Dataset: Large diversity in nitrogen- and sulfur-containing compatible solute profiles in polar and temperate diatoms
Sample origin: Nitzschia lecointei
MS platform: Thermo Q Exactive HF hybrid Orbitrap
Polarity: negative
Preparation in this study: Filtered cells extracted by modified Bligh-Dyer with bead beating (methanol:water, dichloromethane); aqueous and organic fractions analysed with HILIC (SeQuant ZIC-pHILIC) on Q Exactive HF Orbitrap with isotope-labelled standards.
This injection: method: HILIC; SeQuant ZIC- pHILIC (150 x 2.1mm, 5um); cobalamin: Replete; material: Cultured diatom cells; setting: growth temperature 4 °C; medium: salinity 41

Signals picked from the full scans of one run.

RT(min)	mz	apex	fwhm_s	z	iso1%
6.19	167.851	1.5e5	26	-	-
6.19	100.985	9.8e4	11	-	-
6.20	457.868	2.3e5	35	-	-
6.20	475.861	1.4e5	17	-	-
6.22	60.869	5.1e5	33	-	-
6.22	96.976	2.8e5	131	-	-
6.22	348.878	8.4e4	6	-	-
6.23	95.979	4.3e5	145	-	-
6.23	91.021	1.5e5	18	-	-
6.25	471.864	1.4e5	40	-	-
6.25	301.889	8.7e4	7	-	-
6.27	61.017	5.2e5	9	-	-
6.27	330.885	1.8e5	36	-	-
6.27	233.932	1.3e5	10	-	-
6.27	238.128	9.6e4	6	-	-
6.28	118.040	1.3e5	19	-	-
6.28	101.023	1.0e5	15	-	-
6.30	60.979	2.6e5	8	-	-
6.30	392.820	1.7e5	12	-	-
6.30	223.894	1.3e5	5	-	-
6.30	220.767	1.1e5	10	-	-
6.31	81.045	1.9e5	16	-	-
6.31	105.045	1.8e5	14	-	-
6.31	112.998	1.7e5	16	-	-
6.31	96.008	1.5e5	6	-	-
6.31	107.024	1.0e5	8	-	-
6.33	157.011	9.2e4	6	-	-
6.34	60.869	6.6e5	41	-	-
6.34	91.029	6.6e5	4	-	-
6.34	109.040	5.5e5	11	-	-
6.34	132.056	4.0e5	10	-	-
6.34	145.051	2.3e5	13	-	-
6.34	107.043	1.9e5	12	-	-
6.34	148.051	1.6e5	14	-	-
6.34	136.051	1.6e5	9	-	-
6.34	121.051	1.6e5	12	-	-
6.34	130.040	1.5e5	7	-	-
6.34	339.905	1.3e5	7	-	-
6.34	138.066	1.2e5	8	-	-
6.36	61.005	3.1e5	32	-	-
